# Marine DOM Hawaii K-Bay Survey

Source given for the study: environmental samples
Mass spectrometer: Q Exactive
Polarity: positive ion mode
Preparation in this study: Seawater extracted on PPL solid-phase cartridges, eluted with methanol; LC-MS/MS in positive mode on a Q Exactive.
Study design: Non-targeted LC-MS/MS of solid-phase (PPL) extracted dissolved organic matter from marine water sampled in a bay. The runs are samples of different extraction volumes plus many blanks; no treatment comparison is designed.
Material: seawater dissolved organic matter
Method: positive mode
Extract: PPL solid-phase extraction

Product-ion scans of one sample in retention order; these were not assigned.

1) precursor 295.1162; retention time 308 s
295.1152 100
278.1390 38
189.0906 26
99.0440 26
203.1064 25
231.1014 24
277.1421 24
250.1438 23
249.1116 23
161.0964 23
277.1086 22
163.1331 20
145.1014 20
259.1307 19
133.1015 18
173.0961 18
119.0855 18
175.0752 18
217.1225 18
175.1118 17
159.1166 17
264.1232 17
231.1372 17
123.0802 17
279.1212 17
235.0952 16
187.1116 16
189.1270 16

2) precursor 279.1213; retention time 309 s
279.1207 100
262.1071 26
234.1121 25
233.1166 22
262.1401 18
261.1113 18
173.0954 16
219.1007 16
145.1013 16
215.1069 15
261.1445 15
131.0856 14
101.0597 14
159.0804 13
205.1217 13
119.0856 13
187.1117 13
107.0854 13
191.1064 12
133.1014 12
105.0699 12
177.0913 11
220.0966 11
248.0924 11
201.0909 10
216.1027 10
83.0492 10
159.1169 10

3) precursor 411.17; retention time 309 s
377.1598 100
359.1491 63
331.1538 61
395.1765 54
377.1218 51
349.1280 49
285.1483 41
313.1424 41
349.1599 40
269.1167 37
109.0649 37
347.1480 37
229.1225 35
331.1168 33
271.1323 32
393.1575 32
395.1329 31
317.1383 31
287.1266 31
241.1230 31
157.1011 31
215.1067 31
227.1070 30
257.1173 29
303.1225 29
199.1118 29
243.1382 28
299.1263 28

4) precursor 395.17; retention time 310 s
395.1689 100
361.1277 44
379.1348 41
377.1613 37
188.0918 35
361.1655 33
331.1544 32
378.1568 32
315.1219 30
333.1326 29
271.1328 25
343.1550 25
359.1490 24
229.1224 23
313.1429 23
315.1588 23
257.1169 23
95.0492 22
317.1384 22
225.1279 22
111.0443 21
215.1061 21
269.1532 21
377.1163 20
255.1388 20
203.1063 20
379.1834 20
332.1550 20

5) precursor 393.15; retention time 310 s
393.1525 100
375.1431 21
359.1505 16
377.1618 16
329.1378 16
313.1427 13
376.1829 13
347.1492 12
241.1225 12
227.1076 11
301.1432 10
199.1112 10
376.1351 10
331.1539 10
157.1009 10
145.1005 9
269.1167 9
83.0493 9
357.1302 9
183.1164 9
239.1438 9
109.0646 9
119.0854 9
213.0921 9
213.1292 8
311.1263 8
283.1324 8
93.0699 8

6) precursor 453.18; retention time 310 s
419.1799 100
373.1666 99
419.1217 95
355.1541 89
401.1628 86
447.3468 82
391.1321 74
329.1373 68
391.1821 66
373.1212 64
421.1476 63
83.0492 60
109.0651 60
311.1260 59
436.1567 59
299.1259 59
135.0805 58
107.0853 57
418.1551 57
95.0491 57
283.1308 55
437.1845 55
285.1474 54
161.0956 53
417.1538 52
357.1332 52
111.0438 51
315.1212 51

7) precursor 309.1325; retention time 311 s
309.1309 100
292.1190 33
203.1066 30
264.1240 30
263.1283 27
245.1168 26
163.1329 25
246.1140 25
291.1237 23
217.1227 23
278.1389 23
293.1380 23
161.0961 22
189.0910 22
249.1111 22
231.1011 21
236.1277 20
157.1013 20
133.1012 20
292.1553 20
89.0598 19
145.1013 18
275.1274 18
175.1117 18
131.0855 17
159.1168 16
119.0857 16
107.0703 15

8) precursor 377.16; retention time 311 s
377.1590 100
359.1507 29
360.1453 19
313.1430 18
331.1547 14
332.1531 14
145.1012 12
95.0490 12
314.1411 11
107.0855 11
201.0910 11
271.1327 10
119.0855 10
285.1483 10
159.0804 10
341.1377 10
125.0599 10
173.0964 10
97.0648 10
171.1171 10
83.0493 10
257.1174 10
133.1012 10
111.0440 10
183.1167 10
189.0908 9
105.0700 9
360.1826 9

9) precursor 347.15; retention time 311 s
347.1487 100
313.1270 21
329.1398 21
175.0752 16
330.1360 16
119.0856 16
235.0973 15
283.1324 15
301.1436 15
281.1020 15
307.1154 14
295.1196 13
109.0649 13
253.1072 13
163.0755 12
173.0964 12
95.0492 12
213.1275 12
241.1217 12
157.1014 12
302.1410 11
97.0649 11
227.1068 11
159.1168 11
131.0856 11
147.0804 11
149.0598 11
325.1221 10

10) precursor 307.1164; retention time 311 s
307.1150 100
290.1397 26
243.1378 21
289.1440 20
201.0910 18
187.1113 17
159.1167 16
173.0963 16
276.1227 15
261.1472 14
157.1011 14
261.1106 13
215.1077 13
289.1084 13
145.1012 13
262.1393 13
290.1036 12
201.1280 12
229.1217 12
131.0851 11
262.1101 11
119.0856 11
247.0952 11
159.0809 11
275.1370 11
271.1322 11
243.1019 10
229.0856 10

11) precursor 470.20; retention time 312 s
435.1685 100
417.1513 64
389.1611 60
371.1499 54
407.1765 51
375.1441 49
357.1361 48
447.3430 48
109.0649 45
329.1394 43
111.0441 42
95.0491 42
189.0911 41
125.0598 40
283.1327 39
217.1226 39
201.0909 37
83.0494 37
159.0808 37
147.0809 37
361.1664 35
123.0805 35
315.1218 35
203.1065 34
399.1427 34
107.0855 33
119.0854 33
89.0598 33

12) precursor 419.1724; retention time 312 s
419.1725 100
401.1622 20
109.0648 17
402.1557 17
355.1570 13
151.0753 13
95.0493 12
145.1013 12
163.0760 12
105.0701 12
167.0704 12
119.0855 12
155.0705 11
83.0494 11
173.0969 11
383.1513 11
201.0906 11
175.0758 11
95.0858 11
177.0912 11
123.0804 11
125.0599 11
93.0700 10
159.0805 10
367.1404 10
157.1016 10
143.0855 10
113.0599 10

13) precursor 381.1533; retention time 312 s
381.1519 100
365.1606 38
347.1493 38
317.1387 31
301.1429 30
363.1429 28
229.1217 26
319.1541 25
257.1173 21
345.1334 21
329.1380 20
109.0649 19
364.1388 19
335.1490 19
171.1165 19
145.1011 19
203.1064 18
289.1430 18
285.1115 18
299.1276 18
347.1118 18
243.1371 18
283.1319 18
271.1324 18
275.1276 18
217.1225 17
273.1477 17
187.1118 17

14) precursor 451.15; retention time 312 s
451.1491 100
417.1523 23
371.1474 20
109.0651 20
435.1703 19
433.1413 17
447.3461 17
253.1221 16
327.1584 16
434.1854 15
111.0440 15
239.1072 15
311.1268 14
93.0699 14
237.1273 14
325.1438 14
241.1226 14
389.1594 14
299.1264 14
175.0752 14
416.1753 14
151.0751 14
283.1321 13
131.0858 13
271.1325 13
369.1323 13
145.1011 13
211.1119 13

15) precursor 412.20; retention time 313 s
377.1626 100
331.1540 89
359.1494 69
395.1755 68
349.1658 61
317.1380 51
331.1171 50
349.1303 48
313.1422 48
271.1323 47
285.1480 46
303.1224 46
109.0648 42
229.1215 41
395.1321 40
377.1224 38
95.0491 37
299.1278 36
289.1431 34
261.1105 34
335.1504 33
189.0909 33
203.1062 32
201.0909 32
257.1161 32
243.1385 32
285.1118 32
231.1017 32

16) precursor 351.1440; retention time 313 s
351.1425 100
333.1333 22
287.1277 19
305.1378 19
335.1503 18
157.1012 17
334.1651 17
317.1383 16
334.1324 16
245.1166 15
147.0798 14
259.1319 14
315.1215 13
315.1591 13
227.1068 13
241.1229 12
243.1383 12
95.0492 12
185.0958 12
189.0919 12
273.1118 12
289.1432 12
173.0959 12
320.1126 11
201.1268 11
171.1171 11
145.1014 11
333.1706 11

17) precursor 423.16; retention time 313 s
423.1613 100
389.1613 29
405.1526 27
407.1749 23
89.0597 21
343.1530 20
361.1642 19
313.1416 19
359.1496 18
297.1474 17
371.1475 15
271.1320 15
345.1324 15
241.1231 14
387.1432 14
83.0494 14
109.0649 13
281.1171 13
315.1580 13
105.0700 13
388.1404 13
189.0909 13
185.0963 13
295.1322 12
317.1375 12
239.1084 12
406.1512 12
199.1111 12

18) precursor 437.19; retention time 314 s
437.1858 100
421.1412 27
403.1322 27
357.1713 24
419.1758 20
95.0493 20
401.1600 20
420.1673 19
145.1013 19
313.1422 18
109.0648 18
83.0493 18
385.1683 18
173.0954 17
357.1321 17
403.1772 17
375.1818 17
375.1431 16
267.1376 16
119.0856 16
229.1230 15
299.1268 15
225.1279 15
359.1502 15
199.1122 15
227.1072 15
97.0648 15
253.1216 15

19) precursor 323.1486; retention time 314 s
323.1479 100
305.1383 35
306.1354 32
292.1178 27
259.1329 26
277.1433 22
217.1223 22
203.1069 22
245.1168 21
231.1017 20
173.0959 19
171.1171 19
157.1012 18
246.1117 18
159.1167 17
307.1536 16
287.1278 16
231.1369 16
145.1014 16
199.1123 15
201.0923 15
175.1114 15
135.0805 14
189.0917 14
307.1170 14
217.0876 14
173.1325 14
241.1216 14

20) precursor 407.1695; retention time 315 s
407.1695 100
389.1631 23
343.1549 22
391.1327 17
283.1326 16
390.1551 15
297.1483 15
145.1007 14
371.1522 14
373.1699 14
327.1250 13
105.0700 13
255.1388 13
301.1433 13
135.0804 13
311.1277 13
119.0855 13
109.0647 13
345.1710 13
93.0700 13
241.1227 12
211.1117 12
159.0804 12
239.1069 12
373.1278 12
299.1271 12
327.1594 12
225.1275 11

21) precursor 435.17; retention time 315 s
417.1520 100
419.1773 78
401.1634 75
389.1614 74
109.0649 68
213.0917 67
325.1439 63
355.1529 63
107.0857 63
111.0441 62
373.1638 61
227.1067 57
83.0494 56
135.0804 56
403.1394 54
125.0595 54
121.0651 54
399.1427 53
133.1010 52
371.1483 52
159.1170 51
357.1342 50
95.0491 49
165.0912 49
215.1076 49
137.0598 48
241.1230 48
283.1327 48

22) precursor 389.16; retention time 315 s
389.1626 100
295.1160 19
355.1393 17
309.1338 16
372.1414 16
343.1543 16
341.1235 15
175.0756 14
327.1464 13
201.0902 13
371.1496 13
121.0649 13
109.0649 13
119.0855 12
323.1115 12
337.1268 12
135.0803 12
277.1065 12
107.0856 12
163.0757 11
189.0913 11
259.0969 11
185.1151 11
181.0859 11
193.0865 11
161.0962 11
83.0494 11
167.0705 11

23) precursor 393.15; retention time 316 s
393.1526 100
375.1436 28
329.1393 20
377.1609 20
359.1502 19
331.1539 19
347.1453 15
376.1378 14
301.1432 13
241.1225 13
269.1197 11
243.1384 11
83.0494 11
227.1060 11
287.1273 11
313.1420 11
171.1164 11
245.1178 11
283.1322 11
311.1268 11
109.0647 11
376.1866 11
357.1326 10
173.0951 10
119.0861 10
157.1011 10
147.0806 10
285.1483 10

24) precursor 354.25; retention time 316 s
319.1171 100
337.1280 91
291.1222 90
319.1538 84
337.1642 77
277.1065 63
273.1480 62
231.1016 62
273.1119 58
117.0910 58
301.1428 56
163.1330 55
245.1167 52
259.0966 52
259.1327 51
217.1218 49
203.1068 48
173.0962 47
231.1375 46
187.1119 46
291.1580 43
217.0859 42
229.1222 41
189.0915 41
199.1117 40
309.2254 39
213.0917 38
161.0964 37

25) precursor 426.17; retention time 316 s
409.1443 100
391.1319 95
363.1420 81
345.1332 79
391.1836 69
373.1683 62
327.1593 56
345.1704 52
285.1164 48
373.1226 48
317.1383 48
331.1180 46
299.1269 45
285.1486 44
83.0492 43
109.0648 42
271.1324 42
349.1297 41
215.1067 41
211.1127 41
227.1068 41
189.0900 40
95.0492 39
355.1562 38
137.0598 38
327.1216 38
409.1906 36
257.1179 35

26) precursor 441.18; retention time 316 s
407.1769 100
389.1640 89
407.1226 74
361.1259 63
343.1542 62
425.1343 61
361.1653 59
371.1472 56
271.1327 55
315.1219 54
301.1426 52
109.0649 52
283.1337 51
287.1273 50
379.1787 49
389.1131 49
347.1492 47
95.0491 46
329.1377 45
173.0962 44
135.0807 44
231.1027 43
379.1339 42
203.1062 42
315.1587 41
125.0596 41
343.1180 40
137.0599 40

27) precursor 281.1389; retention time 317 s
281.1366 100
236.1281 34
263.1278 33
203.1069 24
217.1229 22
250.1074 21
161.0964 20
264.1248 20
235.1322 20
133.1012 19
175.1118 18
101.0598 17
189.0907 16
232.0964 16
93.0699 16
175.0755 15
145.1015 15
147.0809 15
119.0856 14
221.1173 14
107.0855 14
189.1273 13
123.0802 13
137.0958 13
95.0492 13
149.0964 12
124.0758 12
95.0856 12

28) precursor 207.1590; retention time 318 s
89.0598 100
84.9598 33
133.0859 14
143.9969 13
101.0961 13
151.0965 8
90.0630 6
102.9702 6
125.9861 6
83.0857 5
149.0600 4
119.0855 4
145.1222 4
107.0703 3
105.0699 3
147.0806 3

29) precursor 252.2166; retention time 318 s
193.0858 100
147.0804 93
207.1017 92
235.1319 87
119.0854 84
165.0911 78
175.0757 78
133.1011 70
189.0905 64
161.0963 63
107.0857 58
189.1272 56
105.0701 55
147.1168 54
93.0699 53
175.1116 52
179.1065 50
235.0947 50
217.1222 49
133.0647 49
121.1012 48
221.0792 47
207.1381 47
151.0755 47
179.0699 44
149.0962 42
109.0650 39
163.1115 38

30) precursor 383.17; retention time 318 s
383.1674 100
349.1276 80
367.1383 72
349.1655 66
321.1331 59
303.1218 58
331.1540 51
367.1761 44
303.1584 42
259.1330 40
331.1168 38
366.1588 38
347.1490 38
285.1479 37
173.0958 36
215.1069 36
321.1696 36
217.1220 36
171.1169 35
275.1274 34
231.1381 34
203.1068 34
319.1545 33
261.1125 33
243.1384 32
301.1429 32
199.1115 31
229.1212 30

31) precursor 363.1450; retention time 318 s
363.1420 100
345.1340 21
317.1386 17
346.1674 16
347.1485 16
157.1012 14
243.1383 14
299.1275 13
299.1630 13
173.0957 12
345.1731 12
171.1163 12
257.1530 12
271.1326 12
145.1016 11
135.0802 11
125.0595 11
332.1130 11
331.1238 11
346.1292 11
107.0854 11
199.1122 11
109.0651 10
187.1118 10
255.1386 10
257.1175 10
95.0492 10
131.0854 10

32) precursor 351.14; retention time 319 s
351.1423 100
333.1328 25
335.1487 25
287.1279 24
259.1329 23
305.1380 22
334.1325 19
173.0960 18
171.1168 17
227.1074 17
157.1012 16
289.1432 16
317.1378 16
217.1222 15
334.1631 15
245.1166 15
213.1278 14
241.1236 14
315.1220 14
145.1013 14
229.1222 14
203.1070 14
333.1708 14
273.1122 14
159.1170 13
185.0957 13
109.0648 13
271.1326 13

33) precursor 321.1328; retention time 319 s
321.1318 100
303.1231 25
303.1588 23
304.1567 22
275.1284 21
229.1229 19
257.1531 19
215.1077 16
187.1122 15
173.0962 15
257.1165 14
275.1638 14
159.1170 13
109.0648 12
159.0807 12
133.1008 12
261.1134 12
145.1015 12
135.0807 12
201.1279 12
183.1171 12
157.1008 12
105.0699 12
119.0857 12
217.1227 11
121.1012 11
143.0858 10
197.0960 10

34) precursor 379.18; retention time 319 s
379.1751 100
361.1672 38
362.1635 34
315.1587 31
363.1444 30
317.1380 29
348.1464 29
361.1250 28
299.1275 28
241.1223 24
255.1382 24
301.1430 24
273.1122 24
315.1218 24
199.1114 24
345.1328 23
215.1067 22
105.0698 22
227.1073 21
269.1514 21
119.0855 21
287.1280 20
159.0803 20
171.1171 20
185.0962 20
297.1484 20
109.0645 19
157.1010 19

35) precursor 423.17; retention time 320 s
389.1627 100
405.1520 74
407.1757 65
343.1529 58
406.1481 56
361.1682 56
253.1231 54
255.1382 54
359.1498 54
109.0647 52
271.1319 52
371.1483 52
315.1575 49
297.1468 48
313.1431 46
199.1121 46
211.1113 45
325.1425 45
257.1180 44
95.0493 43
345.1332 43
391.1378 43
215.1073 42
161.0963 42
341.1374 41
285.1478 40
175.0754 40
299.1634 40

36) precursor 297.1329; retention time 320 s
297.1309 100
191.1068 62
219.1020 61
233.1172 60
266.1381 58
281.1383 55
205.1224 49
279.1226 49
235.1325 41
263.1274 40
107.0856 39
173.0961 37
175.1115 36
261.1132 36
131.0857 35
217.1228 34
159.0805 34
123.0805 33
251.1274 33
177.0909 33
119.0854 32
163.0757 32
159.1165 32
133.1010 31
280.1548 31
237.1107 30
105.0699 30
109.0646 29

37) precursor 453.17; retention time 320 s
453.1681 100
419.1739 32
401.1604 32
447.3477 31
373.1653 31
227.1073 22
375.1428 22
355.1535 21
437.1815 21
327.1589 20
313.1428 20
151.0749 19
329.1384 19
147.0804 19
109.0651 19
273.1127 19
271.1328 18
241.1223 18
418.1540 18
163.0752 18
123.0804 18
283.1325 18
389.1593 17
203.1063 17
391.1763 17
437.1387 17
97.0648 17
161.0966 17

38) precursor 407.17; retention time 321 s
407.1692 100
389.1615 28
343.1542 23
283.1325 20
390.1582 20
373.1257 19
371.1493 19
325.1432 18
301.1430 17
327.1587 17
345.1330 16
83.0493 15
119.0855 15
391.1324 15
237.1269 14
241.1219 14
109.0649 14
375.1476 13
329.1405 13
344.1553 13
269.1165 13
373.1665 13
131.0856 13
187.1117 13
199.1117 13
255.1376 13
327.1213 13
201.1271 13

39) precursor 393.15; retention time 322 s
393.1520 100
375.1410 20
377.1612 20
329.1378 18
313.1425 17
359.1493 17
347.1828 15
376.1825 15
269.1169 15
241.1231 14
331.1535 14
357.1340 13
283.1324 13
227.1082 13
376.1340 12
301.1428 12
171.1165 12
287.1266 12
311.1271 11
119.0854 10
175.0753 10
109.0645 10
95.0492 10
229.1230 10
185.0962 10
285.1479 9
225.1273 9
211.1119 9

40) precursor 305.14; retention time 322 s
305.1368 100
287.1282 17
157.1012 16
259.1328 15
145.1013 15
273.1222 14
213.1281 13
288.1603 13
288.1248 13
241.1220 12
287.1649 12
107.0855 12
143.0855 12
199.1118 11
245.1195 11
135.0805 11
159.1169 11
185.1325 11
171.1169 11
121.0649 11
185.0961 10
260.1301 10
159.0806 10
173.0963 10
131.0854 10
274.1075 10
109.0648 9
105.0700 9

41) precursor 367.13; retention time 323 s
333.1329 100
351.1436 95
163.1329 95
305.1377 81
349.1278 65
303.1583 63
243.1380 63
350.1630 62
229.1221 59
303.1221 59
287.1271 57
349.1655 57
215.1067 55
187.1115 52
217.1219 51
285.1483 51
331.1539 51
173.0960 50
257.1169 49
145.1010 48
157.1015 47
259.1328 47
289.1431 47
245.1172 45
275.1273 44
201.0914 43
351.1813 43
333.1691 42

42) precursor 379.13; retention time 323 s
363.1443 100
361.1664 95
361.1270 85
362.1625 81
315.1590 79
345.1317 72
317.1377 71
255.1378 68
343.1544 63
315.1229 63
299.1265 62
333.1322 61
229.1218 59
241.1224 59
215.1067 59
109.0649 59
211.1122 59
173.0964 53
297.1474 52
227.1074 52
119.0855 51
199.1114 51
271.1322 49
348.1447 49
213.0927 49
245.1167 49
213.1283 48
273.1124 48

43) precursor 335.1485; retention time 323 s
335.1474 100
317.1388 23
289.1432 17
229.1221 16
318.1357 15
271.1326 14
157.1009 13
183.1163 13
243.1381 13
173.0961 13
145.1011 12
187.1113 12
171.1166 11
319.1542 11
299.1266 11
159.1168 11
215.1067 10
211.1113 10
290.1414 10
318.1719 10
257.1143 9
147.0801 9
161.0961 9
201.1271 9
201.0914 9
317.1768 9
159.0802 9
105.0700 9

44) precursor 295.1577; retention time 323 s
295.1594 100
278.1395 30
250.1445 16
203.1064 16
189.0906 15
233.1181 15
87.0441 15
277.1413 14
231.1377 14
279.1220 14
277.1070 14
175.1115 14
133.1014 13
161.0964 13
231.1017 13
119.0854 13
101.0598 13
249.1104 13
145.1012 12
236.1283 12
217.1218 12
217.0857 12
259.1319 12
107.0857 12
105.0699 12
261.1118 11
99.0440 11
83.0494 11

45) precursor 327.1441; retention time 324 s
327.1398 100
293.1379 95
311.1479 92
87.0441 68
296.1129 60
117.0911 58
247.1328 56
275.1277 49
205.1226 48
265.1430 44
203.1068 40
217.1217 39
231.1017 37
249.1123 37
161.0962 37
165.0909 36
164.1362 35
133.1015 35
310.1333 35
119.0857 35
118.0943 34
207.1009 34
95.0491 33
109.0650 33
309.1318 33
233.1169 33
191.1070 33
159.1165 32

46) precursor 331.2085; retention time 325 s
331.2086 100
185.1149 2
100.0755 1
99.0919 1

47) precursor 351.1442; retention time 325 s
351.1424 100
333.1329 29
287.1277 24
335.1483 23
245.1169 21
305.1383 20
289.1431 19
333.1702 17
241.1226 16
157.1013 16
334.1667 15
317.1386 15
227.1072 15
203.1068 15
259.1317 15
185.0958 14
334.1329 14
273.1119 14
287.1646 14
243.1379 14
199.1121 13
107.0857 13
171.1168 13
315.1591 13
315.1218 13
109.0649 13
159.0803 13
187.1113 12

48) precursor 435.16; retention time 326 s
435.1613 100
417.1479 15
401.1609 12
371.1461 11
109.0647 11
119.0853 11
159.0800 10
355.1520 10
403.1390 10
183.1164 10
93.0698 10
419.1713 10
83.0492 9
404.1333 9
399.1437 9
111.0438 9
201.0907 9
265.1212 9
418.1459 9
357.1323 9
373.1637 9
157.1008 9
125.0597 9
418.1895 8
145.1010 8
105.0698 8
297.1482 8
107.0854 8

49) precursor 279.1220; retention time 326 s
279.1211 100
233.1168 33
145.1010 31
173.0960 30
187.1118 29
101.0600 29
261.1478 28
262.1422 28
219.1012 26
261.1117 24
234.1125 24
123.0806 22
159.0805 21
159.1166 21
191.1072 21
215.1072 21
107.0854 21
119.0855 20
201.0913 20
262.1081 20
133.1012 20
87.0444 18
131.0852 18
157.1011 17
188.1062 17
105.0699 16
163.0756 16
220.0977 16

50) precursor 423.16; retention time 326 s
423.1602 100
389.1609 31
407.1757 25
405.1533 25
343.1546 23
361.1666 21
255.1376 19
95.0493 17
325.1433 17
119.0857 16
283.1330 16
299.1280 16
253.1228 15
271.1327 15
211.1110 15
359.1485 15
157.1013 15
387.1404 15
313.1426 14
361.1238 14
109.0649 14
241.1219 14
111.0441 14
225.1279 14
83.0494 14
371.1476 14
229.1226 13
171.1165 13

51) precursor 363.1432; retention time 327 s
363.1425 100
345.1336 21
346.1687 18
317.1384 18
345.1723 17
299.1276 17
99.0442 15
271.1332 14
255.1379 14
109.0649 13
171.1169 13
347.1511 13
243.1375 12
95.0494 12
173.0959 12
346.1290 12
257.1525 12
318.1372 12
157.1012 12
135.0804 11
225.1288 11
299.1643 11
229.1218 11
83.0493 10
317.1751 10
111.0441 10
203.1066 10
133.1014 10
